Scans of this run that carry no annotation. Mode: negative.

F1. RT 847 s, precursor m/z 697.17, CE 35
BEGIN PEAKS
347.99 [15]
592.93 [19]
599.41 [53]
600.38 [21]
619.02 [16]
640.61 [24]
651.03 [1000]
652.05 [20]
677.00 [14]
678.45 [15]
END PEAKS

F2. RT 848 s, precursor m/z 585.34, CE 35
BEGIN PEAKS
215.09 [52]
235.14 [59]
367.15 [1000]
368.09 [172]
409.15 [220]
410.18 [58]
516.78 [43]
537.84 [88]
538.79 [64]
540.79 [37]
END PEAKS

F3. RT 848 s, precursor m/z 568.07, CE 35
BEGIN PEAKS
207.05 [207]
304.18 [131]
347.78 [1000]
432.58 [64]
499.91 [56]
500.81 [96]
520.88 [103]
521.74 [139]
522.91 [94]
529.22 [83]
END PEAKS

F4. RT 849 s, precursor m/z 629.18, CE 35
BEGIN PEAKS
333.11 [27]
393.05 [42]
467.13 [31]
495.06 [35]
509.12 [49]
513.11 [469]
514.05 [1000]
515.11 [184]
611.07 [211]
612.07 [45]
END PEAKS

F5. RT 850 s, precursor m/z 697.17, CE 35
BEGIN PEAKS
347.80 [19]
567.27 [14]
592.87 [12]
599.36 [37]
600.51 [15]
640.70 [10]
649.68 [11]
651.02 [1000]
651.89 [21]
679.02 [10]
END PEAKS

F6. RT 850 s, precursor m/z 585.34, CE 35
BEGIN PEAKS
215.21 [63]
235.20 [109]
367.16 [1000]
368.26 [204]
409.10 [259]
421.14 [73]
516.78 [85]
537.81 [83]
538.81 [59]
539.70 [51]
END PEAKS

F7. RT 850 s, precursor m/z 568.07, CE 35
BEGIN PEAKS
206.97 [164]
218.86 [53]
304.08 [206]
347.86 [1000]
348.99 [70]
498.26 [75]
500.80 [84]
521.75 [118]
522.67 [102]
529.38 [70]
END PEAKS

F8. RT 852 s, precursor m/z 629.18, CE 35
BEGIN PEAKS
393.12 [73]
467.05 [35]
470.04 [44]
495.11 [53]
509.11 [61]
513.10 [430]
514.07 [1000]
515.15 [184]
611.00 [201]
612.06 [50]
END PEAKS

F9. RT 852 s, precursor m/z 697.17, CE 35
BEGIN PEAKS
567.26 [23]
593.01 [15]
599.38 [32]
640.78 [26]
651.06 [1000]
652.03 [16]
652.94 [11]
END PEAKS

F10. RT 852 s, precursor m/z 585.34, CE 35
BEGIN PEAKS
235.13 [117]
349.19 [74]
367.13 [1000]
368.21 [187]
409.12 [276]
410.24 [49]
421.20 [94]
516.74 [67]
538.86 [53]
539.87 [76]
END PEAKS

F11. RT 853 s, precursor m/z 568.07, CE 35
BEGIN PEAKS
207.11 [222]
304.11 [146]
324.84 [58]
347.82 [1000]
484.61 [52]
520.82 [77]
521.71 [159]
522.75 [61]
524.62 [55]
529.13 [68]
END PEAKS

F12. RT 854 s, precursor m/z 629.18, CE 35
BEGIN PEAKS
393.08 [68]
467.18 [32]
470.23 [38]
494.97 [43]
509.13 [53]
513.07 [466]
514.04 [1000]
515.14 [217]
611.02 [197]
612.18 [51]
END PEAKS

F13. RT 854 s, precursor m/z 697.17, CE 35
BEGIN PEAKS
593.03 [34]
599.41 [38]
601.45 [22]
619.02 [17]
640.63 [27]
649.73 [27]
651.02 [1000]
651.98 [21]
653.09 [23]
676.93 [17]
END PEAKS

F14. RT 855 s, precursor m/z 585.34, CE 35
BEGIN PEAKS
235.15 [95]
349.22 [75]
367.10 [1000]
368.16 [240]
409.20 [304]
421.12 [93]
537.97 [71]
538.73 [83]
539.60 [106]
540.69 [73]
END PEAKS

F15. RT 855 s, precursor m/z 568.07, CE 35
BEGIN PEAKS
207.01 [187]
304.12 [161]
347.93 [1000]
416.81 [55]
499.83 [46]
500.80 [63]
520.84 [97]
521.70 [115]
522.53 [104]
529.18 [49]
END PEAKS

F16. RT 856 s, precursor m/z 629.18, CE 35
BEGIN PEAKS
287.11 [23]
393.10 [56]
470.07 [30]
495.06 [46]
509.13 [67]
513.13 [475]
514.12 [1000]
515.17 [211]
611.01 [216]
612.18 [48]
END PEAKS

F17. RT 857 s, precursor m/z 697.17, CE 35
BEGIN PEAKS
347.83 [61]
567.16 [44]
593.06 [47]
599.40 [118]
600.25 [39]
601.32 [36]
638.70 [42]
640.73 [42]
649.79 [42]
651.03 [1000]
END PEAKS

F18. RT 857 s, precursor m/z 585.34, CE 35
BEGIN PEAKS
235.14 [103]
367.18 [1000]
368.23 [210]
409.10 [245]
410.18 [48]
421.14 [48]
500.79 [46]
537.76 [121]
538.80 [114]
539.85 [59]
END PEAKS

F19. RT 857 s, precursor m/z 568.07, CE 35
BEGIN PEAKS
207.00 [152]
304.09 [143]
324.93 [72]
347.81 [1000]
367.14 [84]
416.94 [57]
500.74 [94]
520.88 [71]
521.76 [196]
522.96 [95]
END PEAKS

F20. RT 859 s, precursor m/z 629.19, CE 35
BEGIN PEAKS
333.09 [29]
377.18 [34]
393.12 [56]
494.99 [43]
509.16 [48]
513.05 [384]
514.03 [1000]
515.17 [209]
610.99 [209]
612.18 [52]
END PEAKS

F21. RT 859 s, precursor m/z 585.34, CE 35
BEGIN PEAKS
215.07 [70]
235.16 [124]
349.25 [83]
367.13 [1000]
368.14 [200]
409.17 [271]
421.07 [74]
537.58 [103]
538.65 [104]
539.59 [75]
END PEAKS

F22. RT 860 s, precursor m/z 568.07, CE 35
BEGIN PEAKS
207.08 [190]
218.84 [97]
304.08 [198]
324.98 [114]
347.82 [1000]
367.07 [110]
487.14 [73]
500.90 [77]
521.61 [135]
522.87 [57]
END PEAKS

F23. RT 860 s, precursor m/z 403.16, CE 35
BEGIN PEAKS
149.09 [212]
161.04 [887]
178.93 [1000]
221.00 [378]
223.02 [321]
242.06 [281]
335.04 [371]
356.88 [238]
360.08 [182]
384.96 [773]
END PEAKS

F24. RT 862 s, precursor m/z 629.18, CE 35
BEGIN PEAKS
393.20 [62]
509.39 [43]
513.06 [432]
514.06 [1000]
515.03 [220]
581.83 [45]
582.78 [78]
583.64 [37]
610.99 [185]
612.13 [74]
END PEAKS

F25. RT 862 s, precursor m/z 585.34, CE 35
BEGIN PEAKS
235.20 [58]
367.10 [1000]
368.19 [174]
409.22 [197]
410.25 [52]
420.98 [34]
516.76 [54]
537.91 [144]
538.88 [94]
539.72 [67]
END PEAKS

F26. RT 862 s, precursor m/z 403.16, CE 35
BEGIN PEAKS
161.00 [619]
179.00 [1000]
180.04 [156]
220.94 [177]
221.87 [162]
222.94 [280]
242.19 [181]
334.82 [120]
356.92 [191]
385.13 [411]
END PEAKS

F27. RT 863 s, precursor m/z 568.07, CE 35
BEGIN PEAKS
207.07 [243]
304.00 [196]
325.08 [104]
347.92 [1000]
348.93 [56]
367.03 [183]
486.98 [99]
521.03 [81]
521.81 [189]
522.77 [122]
END PEAKS

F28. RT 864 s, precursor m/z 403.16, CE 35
BEGIN PEAKS
149.01 [127]
161.00 [684]
179.07 [1000]
220.90 [115]
221.88 [114]
222.98 [151]
240.98 [129]
242.06 [161]
356.98 [126]
385.15 [504]
END PEAKS

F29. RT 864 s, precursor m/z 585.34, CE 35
BEGIN PEAKS
235.21 [76]
349.17 [63]
367.11 [1000]
368.20 [134]
409.08 [153]
421.06 [65]
516.73 [73]
537.88 [121]
538.77 [68]
539.59 [63]
END PEAKS

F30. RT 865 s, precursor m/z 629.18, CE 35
BEGIN PEAKS
386.94 [58]
392.91 [70]
513.00 [493]
514.02 [1000]
515.10 [199]
560.44 [69]
581.87 [99]
583.73 [77]
611.01 [280]
611.99 [78]
END PEAKS

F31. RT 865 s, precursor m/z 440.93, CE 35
BEGIN PEAKS
160.92 [93]
162.90 [90]
218.87 [1000]
219.88 [197]
220.83 [939]
286.80 [118]
288.86 [114]
372.78 [196]
394.98 [119]
403.04 [88]
END PEAKS

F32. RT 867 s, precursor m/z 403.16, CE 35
BEGIN PEAKS
143.10 [59]
149.06 [185]
161.02 [556]
163.03 [49]
179.02 [1000]
180.17 [100]
222.95 [91]
241.01 [66]
385.03 [362]
386.13 [69]
END PEAKS

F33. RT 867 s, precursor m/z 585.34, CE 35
BEGIN PEAKS
235.08 [146]
367.15 [1000]
368.16 [222]
409.16 [260]
410.24 [41]
421.13 [65]
516.86 [67]
537.53 [52]
538.56 [117]
539.69 [64]
END PEAKS

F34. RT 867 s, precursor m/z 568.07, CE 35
BEGIN PEAKS
206.92 [227]
304.08 [213]
347.82 [1000]
483.93 [52]
500.76 [134]
508.78 [59]
520.12 [57]
520.97 [89]
521.86 [127]
522.93 [71]
END PEAKS

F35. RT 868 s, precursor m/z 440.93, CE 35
BEGIN PEAKS
160.99 [107]
162.91 [95]
218.86 [1000]
219.86 [202]
220.93 [913]
286.85 [151]
288.93 [107]
372.96 [177]
394.90 [92]
403.21 [90]
END PEAKS

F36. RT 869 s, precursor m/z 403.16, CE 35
BEGIN PEAKS
143.06 [61]
149.05 [192]
161.05 [552]
179.14 [1000]
180.09 [84]
222.97 [69]
356.82 [71]
357.91 [57]
385.14 [300]
386.28 [65]
END PEAKS

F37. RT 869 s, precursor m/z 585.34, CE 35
BEGIN PEAKS
215.11 [69]
235.11 [85]
349.20 [58]
367.13 [1000]
368.08 [177]
409.25 [271]
421.27 [64]
516.75 [74]
538.60 [60]
539.73 [122]
END PEAKS

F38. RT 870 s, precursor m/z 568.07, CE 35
BEGIN PEAKS
207.04 [126]
218.81 [53]
304.13 [129]
347.74 [1000]
498.64 [59]
499.91 [70]
500.93 [54]
520.89 [128]
521.84 [145]
522.93 [59]
END PEAKS

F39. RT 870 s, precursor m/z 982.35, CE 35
BEGIN PEAKS
456.99 [386]
517.00 [741]
601.04 [667]
618.95 [839]
678.88 [425]
721.11 [241]
763.05 [597]
781.01 [712]
841.05 [1000]
842.03 [348]
END PEAKS

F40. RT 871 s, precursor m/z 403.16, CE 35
BEGIN PEAKS
143.07 [80]
149.01 [167]
160.99 [659]
162.09 [86]
179.01 [1000]
180.13 [113]
222.99 [85]
241.11 [55]
242.09 [46]
385.16 [315]
END PEAKS

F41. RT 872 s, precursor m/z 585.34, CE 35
BEGIN PEAKS
235.19 [83]
367.11 [1000]
368.27 [190]
409.22 [199]
421.18 [52]
515.74 [48]
516.78 [82]
538.23 [120]
538.96 [60]
539.83 [83]
END PEAKS

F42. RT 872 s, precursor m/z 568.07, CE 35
BEGIN PEAKS
207.00 [137]
218.82 [34]
304.07 [108]
324.89 [40]
347.74 [1000]
499.02 [43]
500.57 [111]
520.96 [81]
521.80 [88]
522.97 [86]
END PEAKS

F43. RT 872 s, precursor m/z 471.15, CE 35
BEGIN PEAKS
386.78 [16]
401.77 [17]
403.12 [398]
404.19 [118]
412.77 [16]
423.93 [19]
425.01 [1000]
426.01 [202]
428.07 [11]
END PEAKS

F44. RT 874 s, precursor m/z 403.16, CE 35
BEGIN PEAKS
142.94 [59]
149.11 [164]
161.12 [581]
162.08 [53]
179.03 [1000]
180.05 [110]
223.11 [43]
242.07 [52]
385.22 [267]
386.16 [38]
END PEAKS

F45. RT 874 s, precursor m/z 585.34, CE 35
BEGIN PEAKS
235.10 [80]
349.42 [32]
367.09 [1000]
368.22 [141]
409.18 [190]
420.92 [50]
516.47 [54]
537.84 [43]
538.98 [168]
539.89 [41]
END PEAKS

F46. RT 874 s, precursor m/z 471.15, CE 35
BEGIN PEAKS
386.95 [17]
403.07 [399]
404.11 [97]
425.03 [1000]
426.04 [224]
END PEAKS

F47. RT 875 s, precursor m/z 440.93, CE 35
BEGIN PEAKS
160.82 [96]
162.89 [131]
218.86 [1000]
219.86 [153]
220.87 [836]
288.83 [170]
372.85 [193]
403.07 [272]
404.15 [155]
405.12 [124]
END PEAKS

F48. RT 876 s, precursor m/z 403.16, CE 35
BEGIN PEAKS
143.07 [63]
149.09 [106]
161.05 [584]
162.14 [70]
178.97 [1000]
180.01 [99]
223.06 [60]
241.09 [38]
385.05 [219]
386.07 [63]
END PEAKS

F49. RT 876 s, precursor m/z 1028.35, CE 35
BEGIN PEAKS
655.07 [248]
791.82 [221]
820.22 [387]
830.90 [220]
865.71 [385]
980.72 [1000]
981.69 [301]
982.91 [211]
1009.05 [319]
1010.38 [268]
END PEAKS

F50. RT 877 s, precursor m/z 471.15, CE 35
BEGIN PEAKS
403.09 [377]
404.18 [49]
425.06 [1000]
426.06 [167]
END PEAKS

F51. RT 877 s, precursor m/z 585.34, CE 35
BEGIN PEAKS
234.96 [63]
349.16 [47]
367.16 [1000]
368.29 [161]
409.23 [176]
421.23 [60]
516.22 [75]
538.09 [89]
538.82 [88]
539.79 [68]
END PEAKS

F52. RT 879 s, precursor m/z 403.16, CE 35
BEGIN PEAKS
143.17 [75]
148.98 [153]
160.98 [557]
161.94 [73]
179.00 [1000]
180.11 [91]
222.96 [60]
240.99 [58]
242.04 [39]
385.05 [240]
END PEAKS

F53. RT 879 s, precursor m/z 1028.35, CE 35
BEGIN PEAKS
805.06 [550]
818.78 [240]
820.82 [279]
865.84 [563]
910.32 [270]
925.41 [274]
980.52 [940]
1006.33 [1000]
1007.55 [854]
1009.11 [310]
END PEAKS

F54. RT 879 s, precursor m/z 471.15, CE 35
BEGIN PEAKS
403.13 [363]
404.27 [68]
425.03 [1000]
426.03 [169]
END PEAKS

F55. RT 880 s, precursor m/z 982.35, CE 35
BEGIN PEAKS
457.01 [264]
516.94 [509]
600.99 [594]
618.94 [838]
678.89 [380]
721.15 [230]
762.99 [441]
781.01 [749]
840.94 [1000]
841.93 [268]
END PEAKS

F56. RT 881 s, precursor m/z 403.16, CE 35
BEGIN PEAKS
143.09 [67]
149.11 [144]
160.98 [571]
162.09 [60]
179.02 [1000]
180.08 [94]
223.13 [23]
241.09 [39]
385.04 [290]
386.20 [45]
END PEAKS

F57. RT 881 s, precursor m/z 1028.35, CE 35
BEGIN PEAKS
648.43 [311]
807.71 [516]
819.73 [688]
835.17 [350]
865.76 [708]
943.89 [359]
979.69 [402]
980.71 [1000]
1003.14 [411]
1006.30 [539]
END PEAKS

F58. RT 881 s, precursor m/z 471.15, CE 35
BEGIN PEAKS
403.12 [417]
404.20 [88]
425.08 [1000]
426.06 [184]
END PEAKS

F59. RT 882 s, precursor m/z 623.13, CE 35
BEGIN PEAKS
403.16 [1000]
470.80 [37]
538.98 [31]
554.76 [38]
575.19 [15]
575.87 [26]
576.74 [126]
577.94 [44]
585.28 [82]
586.32 [20]
END PEAKS

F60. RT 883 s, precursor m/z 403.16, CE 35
BEGIN PEAKS
142.97 [50]
149.10 [177]
161.06 [586]
162.13 [50]
179.03 [1000]
179.99 [102]
223.08 [35]
241.12 [46]
385.11 [277]
386.18 [62]
END PEAKS

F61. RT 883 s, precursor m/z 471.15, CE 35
BEGIN PEAKS
403.10 [408]
404.19 [71]
425.04 [1000]
426.02 [210]
END PEAKS

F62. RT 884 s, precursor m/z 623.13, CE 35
BEGIN PEAKS
403.08 [1000]
471.03 [55]
554.63 [14]
575.17 [14]
575.98 [42]
576.84 [146]
577.90 [43]
585.22 [109]
586.38 [20]
605.11 [14]
END PEAKS

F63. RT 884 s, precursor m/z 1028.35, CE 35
BEGIN PEAKS
724.04 [606]
799.95 [403]
819.71 [404]
866.01 [1000]
942.99 [388]
979.77 [407]
980.57 [979]
981.54 [914]
982.99 [376]
993.18 [544]
END PEAKS

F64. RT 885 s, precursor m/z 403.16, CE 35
BEGIN PEAKS
143.09 [71]
149.05 [207]
160.99 [620]
161.98 [56]
179.02 [1000]
180.13 [110]
222.95 [43]
241.04 [55]
385.10 [264]
386.22 [79]
END PEAKS

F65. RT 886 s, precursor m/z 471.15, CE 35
BEGIN PEAKS
403.11 [358]
404.22 [74]
425.01 [1000]
426.01 [180]
END PEAKS

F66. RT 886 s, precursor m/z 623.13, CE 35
BEGIN PEAKS
403.19 [1000]
470.93 [32]
538.95 [27]
554.97 [27]
574.77 [29]
575.82 [46]
576.78 [134]
577.83 [34]
585.25 [93]
586.17 [27]
END PEAKS

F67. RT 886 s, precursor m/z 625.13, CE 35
BEGIN PEAKS
402.16 [41]
403.12 [1000]
404.12 [339]
405.09 [82]
540.88 [21]
555.82 [35]
576.87 [84]
577.88 [114]
578.78 [79]
585.32 [29]
END PEAKS

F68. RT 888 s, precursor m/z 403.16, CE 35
BEGIN PEAKS
142.97 [58]
149.03 [150]
161.00 [606]
161.97 [67]
179.03 [1000]
180.08 [84]
223.00 [28]
241.10 [30]
385.16 [273]
386.18 [62]
END PEAKS

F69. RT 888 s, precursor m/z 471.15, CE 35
BEGIN PEAKS
403.08 [427]
404.12 [82]
425.09 [1000]
426.06 [194]
END PEAKS

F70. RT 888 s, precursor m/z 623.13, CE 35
BEGIN PEAKS
403.03 [1000]
471.00 [46]
554.83 [66]
564.83 [36]
576.08 [59]
576.87 [160]
577.72 [28]
578.46 [44]
585.21 [126]
586.30 [77]
END PEAKS

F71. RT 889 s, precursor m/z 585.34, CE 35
BEGIN PEAKS
235.02 [102]
349.15 [82]
367.11 [1000]
368.09 [193]
409.10 [253]
410.20 [54]
423.18 [63]
537.93 [65]
538.68 [111]
539.69 [136]
END PEAKS

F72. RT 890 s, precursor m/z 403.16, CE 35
BEGIN PEAKS
143.05 [53]
149.07 [113]
161.00 [716]
162.11 [92]
179.03 [1000]
180.10 [93]
241.10 [58]
241.96 [64]
385.03 [338]
386.14 [62]
END PEAKS

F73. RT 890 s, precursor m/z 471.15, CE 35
BEGIN PEAKS
306.14 [23]
386.92 [14]
401.77 [15]
403.07 [329]
404.12 [70]
425.01 [1000]
426.04 [171]
END PEAKS

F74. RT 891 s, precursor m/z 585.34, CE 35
BEGIN PEAKS
235.13 [106]
349.32 [48]
367.10 [1000]
368.16 [160]
409.13 [205]
410.07 [73]
421.14 [63]
537.92 [124]
538.82 [107]
539.79 [62]
END PEAKS

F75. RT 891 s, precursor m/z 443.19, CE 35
BEGIN PEAKS
219.02 [410]
220.14 [214]
220.88 [1000]
221.93 [240]
222.84 [202]
353.12 [238]
374.79 [291]
396.54 [346]
397.96 [175]
400.03 [172]
END PEAKS

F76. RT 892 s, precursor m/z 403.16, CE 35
BEGIN PEAKS
149.08 [134]
161.03 [551]
162.01 [65]
178.98 [1000]
180.00 [119]
222.91 [70]
241.17 [61]
242.15 [72]
385.10 [316]
386.04 [69]
END PEAKS

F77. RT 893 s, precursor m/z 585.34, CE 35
BEGIN PEAKS
215.16 [48]
235.11 [112]
349.15 [69]
367.10 [1000]
368.23 [218]
409.13 [307]
410.08 [48]
516.69 [120]
537.73 [114]
538.87 [115]
END PEAKS

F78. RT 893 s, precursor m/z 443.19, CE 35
BEGIN PEAKS
218.91 [376]
219.95 [139]
220.88 [1000]
221.88 [157]
222.89 [288]
352.90 [259]
373.05 [118]
374.75 [328]
396.81 [199]
400.10 [110]
END PEAKS

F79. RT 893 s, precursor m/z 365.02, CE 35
BEGIN PEAKS
152.89 [512]
210.99 [868]
212.01 [80]
285.09 [223]
318.88 [69]
320.01 [372]
320.94 [1000]
321.99 [148]
346.88 [737]
348.01 [97]
END PEAKS

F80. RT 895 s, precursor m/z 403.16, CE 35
BEGIN PEAKS
142.99 [99]
148.91 [143]
160.99 [648]
179.04 [1000]
221.05 [132]
222.95 [184]
241.06 [114]
242.04 [194]
356.93 [126]
385.17 [521]
END PEAKS

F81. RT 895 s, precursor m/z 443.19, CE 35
BEGIN PEAKS
162.95 [141]
218.87 [309]
220.93 [1000]
221.85 [197]
222.89 [178]
352.92 [265]
374.78 [231]
397.03 [177]
398.94 [157]
399.99 [166]
END PEAKS

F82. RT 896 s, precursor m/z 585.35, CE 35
BEGIN PEAKS
234.98 [73]
349.31 [45]
367.23 [1000]
368.25 [265]
409.16 [161]
421.24 [36]
516.83 [86]
537.69 [76]
538.74 [90]
540.08 [36]
END PEAKS

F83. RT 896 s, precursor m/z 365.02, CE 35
BEGIN PEAKS
152.96 [419]
211.00 [908]
212.05 [53]
285.11 [158]
318.75 [81]
320.01 [311]
320.95 [1000]
321.84 [189]
346.96 [739]
347.99 [94]
END PEAKS

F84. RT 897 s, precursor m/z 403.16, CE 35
BEGIN PEAKS
149.16 [154]
161.03 [679]
179.02 [1000]
180.19 [157]
220.96 [224]
222.90 [276]
241.09 [157]
242.10 [375]
356.74 [195]
385.10 [567]
END PEAKS

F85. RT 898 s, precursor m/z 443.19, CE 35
BEGIN PEAKS
218.84 [321]
219.76 [180]
220.87 [1000]
221.89 [288]
222.89 [276]
306.02 [186]
374.72 [221]
396.71 [188]
397.85 [221]
399.84 [251]
END PEAKS

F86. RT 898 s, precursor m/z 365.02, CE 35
BEGIN PEAKS
152.85 [473]
210.99 [896]
212.07 [38]
285.01 [177]
318.86 [79]
320.10 [291]
320.89 [1000]
321.90 [175]
346.87 [754]
347.89 [98]
END PEAKS

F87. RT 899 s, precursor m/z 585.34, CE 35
BEGIN PEAKS
234.98 [70]
349.13 [37]
367.11 [1000]
368.21 [169]
409.22 [249]
516.15 [43]
516.88 [47]
537.93 [73]
538.88 [106]
539.87 [71]
END PEAKS

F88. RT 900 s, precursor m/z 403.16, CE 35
BEGIN PEAKS
161.07 [760]
163.02 [200]
179.03 [1000]
220.87 [222]
222.93 [318]
241.13 [169]
242.02 [552]
334.94 [196]
356.92 [188]
385.01 [733]
END PEAKS

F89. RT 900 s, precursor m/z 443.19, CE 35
BEGIN PEAKS
218.94 [350]
220.13 [231]
220.95 [1000]
222.98 [227]
352.97 [385]
374.93 [241]
396.83 [188]
398.02 [177]
398.88 [164]
399.91 [161]
END PEAKS

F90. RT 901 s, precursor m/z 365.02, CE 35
BEGIN PEAKS
152.94 [497]
154.00 [54]
211.03 [969]
285.11 [166]
318.38 [62]
320.12 [261]
320.92 [1000]
321.92 [172]
346.94 [788]
347.96 [78]
END PEAKS

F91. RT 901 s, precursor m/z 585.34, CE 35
BEGIN PEAKS
235.09 [87]
349.12 [52]
367.10 [1000]
368.21 [175]
409.13 [231]
410.23 [78]
421.01 [56]
537.79 [101]
538.83 [102]
539.76 [100]
END PEAKS

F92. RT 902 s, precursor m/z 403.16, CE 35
BEGIN PEAKS
160.99 [653]
179.11 [1000]
220.97 [195]
222.91 [282]
241.01 [198]
241.98 [438]
334.97 [216]
356.92 [299]
358.93 [240]
385.08 [564]
END PEAKS

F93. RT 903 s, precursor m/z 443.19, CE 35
BEGIN PEAKS
218.82 [461]
220.92 [1000]
221.98 [152]
222.94 [347]
352.91 [268]
374.81 [304]
375.92 [148]
395.98 [176]
396.86 [194]
398.90 [202]
END PEAKS

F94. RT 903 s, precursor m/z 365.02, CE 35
BEGIN PEAKS
152.99 [407]
210.99 [781]
278.99 [51]
285.10 [159]
318.96 [65]
319.96 [170]
320.90 [1000]
321.95 [118]
346.91 [754]
347.98 [90]
END PEAKS

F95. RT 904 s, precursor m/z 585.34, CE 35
BEGIN PEAKS
215.11 [55]
235.09 [107]
349.14 [76]
367.11 [1000]
368.21 [204]
409.10 [284]
421.05 [74]
516.65 [73]
538.86 [94]
567.98 [58]
END PEAKS

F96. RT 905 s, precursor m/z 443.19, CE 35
BEGIN PEAKS
218.97 [652]
220.93 [1000]
221.83 [251]
222.91 [312]
352.97 [266]
374.79 [449]
396.87 [345]
398.88 [263]
399.85 [217]
425.13 [303]
END PEAKS

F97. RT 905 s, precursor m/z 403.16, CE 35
BEGIN PEAKS
161.06 [877]
179.07 [931]
220.96 [579]
223.02 [506]
241.25 [438]
242.11 [1000]
334.82 [288]
356.64 [585]
359.92 [283]
385.13 [936]
END PEAKS

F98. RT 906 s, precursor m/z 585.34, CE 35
BEGIN PEAKS
235.10 [88]
367.21 [1000]
368.29 [159]
409.13 [208]
410.22 [69]
516.60 [57]
538.12 [90]
538.90 [94]
539.77 [97]
568.11 [105]
END PEAKS

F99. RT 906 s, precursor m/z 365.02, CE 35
BEGIN PEAKS
153.00 [425]
211.02 [824]
211.97 [52]
279.09 [75]
285.07 [135]
319.92 [145]
320.93 [1000]
321.92 [137]
346.93 [694]
348.07 [88]
END PEAKS

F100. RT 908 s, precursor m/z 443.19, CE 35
BEGIN PEAKS
218.83 [599]
220.85 [1000]
221.88 [252]
222.88 [381]
352.95 [248]
374.83 [235]
396.85 [288]
398.78 [241]
400.04 [218]
425.04 [360]
END PEAKS

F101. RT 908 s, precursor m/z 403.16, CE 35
BEGIN PEAKS
160.98 [592]
179.04 [762]
221.05 [400]
222.91 [829]
241.21 [607]
242.11 [805]
334.99 [294]
356.95 [340]
359.99 [331]
385.06 [1000]
END PEAKS

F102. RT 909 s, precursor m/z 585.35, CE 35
BEGIN PEAKS
215.00 [54]
235.21 [88]
367.14 [1000]
368.18 [162]
409.08 [309]
420.85 [52]
422.99 [53]
516.75 [83]
539.71 [78]
568.23 [107]
END PEAKS

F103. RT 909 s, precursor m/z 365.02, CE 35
BEGIN PEAKS
153.02 [411]
211.00 [946]
279.02 [80]
285.02 [182]
318.83 [59]
319.96 [207]
320.91 [1000]
321.85 [155]
346.97 [842]
348.00 [136]
END PEAKS

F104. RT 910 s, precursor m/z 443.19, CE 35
BEGIN PEAKS
218.89 [422]
219.98 [313]
220.93 [1000]
222.97 [422]
352.96 [322]
374.82 [284]
396.78 [406]
398.93 [217]
399.92 [287]
425.01 [625]
END PEAKS

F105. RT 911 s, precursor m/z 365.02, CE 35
BEGIN PEAKS
152.88 [409]
210.95 [919]
279.03 [81]
285.13 [179]
318.88 [61]
319.95 [207]
320.87 [1000]
321.94 [208]
346.89 [912]
347.96 [109]
END PEAKS

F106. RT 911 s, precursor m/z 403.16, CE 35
BEGIN PEAKS
161.04 [486]
163.07 [304]
178.99 [741]
220.85 [194]
221.74 [244]
223.05 [478]
240.94 [253]
241.97 [1000]
334.91 [396]
385.12 [686]
END PEAKS

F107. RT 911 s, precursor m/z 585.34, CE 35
BEGIN PEAKS
235.13 [68]
367.20 [1000]
368.29 [137]
409.18 [176]
410.15 [85]
421.07 [64]
537.78 [75]
538.85 [78]
539.71 [99]
568.11 [84]
END PEAKS

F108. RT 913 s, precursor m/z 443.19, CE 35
BEGIN PEAKS
218.89 [482]
220.89 [1000]
221.97 [205]
222.91 [250]
352.94 [276]
357.05 [238]
374.79 [235]
396.72 [339]
399.99 [203]
425.01 [324]
END PEAKS

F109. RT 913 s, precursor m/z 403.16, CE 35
BEGIN PEAKS
160.99 [526]
179.06 [950]
221.02 [428]
222.98 [488]
241.04 [381]
242.12 [1000]
334.71 [574]
357.81 [325]
360.02 [394]
385.10 [968]
END PEAKS

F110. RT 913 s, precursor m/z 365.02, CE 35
BEGIN PEAKS
153.02 [422]
210.96 [854]
279.04 [64]
285.04 [162]
318.90 [66]
320.09 [174]
320.95 [1000]
322.05 [163]
346.87 [726]
348.00 [141]
END PEAKS

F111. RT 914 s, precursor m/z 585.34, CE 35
BEGIN PEAKS
235.06 [73]
349.01 [91]
367.15 [1000]
368.23 [193]
409.17 [166]
410.06 [54]
516.82 [79]
537.86 [91]
538.82 [94]
539.88 [62]
END PEAKS

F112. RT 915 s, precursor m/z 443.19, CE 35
BEGIN PEAKS
218.82 [489]
220.97 [1000]
222.95 [258]
352.87 [273]
357.13 [199]
374.78 [392]
396.19 [309]
396.93 [363]
399.87 [279]
425.06 [455]
END PEAKS

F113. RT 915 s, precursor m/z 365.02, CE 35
BEGIN PEAKS
152.96 [424]
210.94 [762]
261.06 [41]
285.02 [177]
318.88 [50]
319.96 [223]
320.90 [1000]
322.00 [131]
346.92 [808]
348.00 [105]
END PEAKS

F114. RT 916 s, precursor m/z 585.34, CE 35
BEGIN PEAKS
235.24 [116]
367.11 [1000]
368.16 [182]
409.18 [227]
410.15 [55]
516.50 [63]
517.94 [52]
537.96 [57]
538.76 [64]
539.68 [70]
END PEAKS

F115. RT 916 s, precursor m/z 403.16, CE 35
BEGIN PEAKS
161.12 [238]
179.15 [423]
220.86 [286]
223.00 [506]
241.02 [314]
242.06 [1000]
335.00 [242]
357.00 [465]
385.08 [694]
386.17 [254]
END PEAKS

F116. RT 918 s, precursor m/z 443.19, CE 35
BEGIN PEAKS
218.94 [403]
220.18 [186]
220.96 [1000]
222.87 [256]
352.83 [205]
374.89 [250]
396.90 [192]
397.90 [205]
399.94 [258]
425.12 [204]
END PEAKS

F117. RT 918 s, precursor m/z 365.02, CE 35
BEGIN PEAKS
152.94 [479]
211.00 [810]
285.08 [142]
286.10 [40]
318.88 [50]
319.92 [146]
320.91 [1000]
321.88 [171]
346.94 [858]
347.86 [94]
END PEAKS

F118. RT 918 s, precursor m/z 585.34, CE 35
BEGIN PEAKS
215.12 [56]
235.06 [116]
367.21 [1000]
368.29 [165]
409.28 [295]
410.16 [90]
516.94 [113]
517.78 [64]
537.83 [95]
538.89 [129]
END PEAKS

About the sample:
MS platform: Thermo Scientific LTQ FT
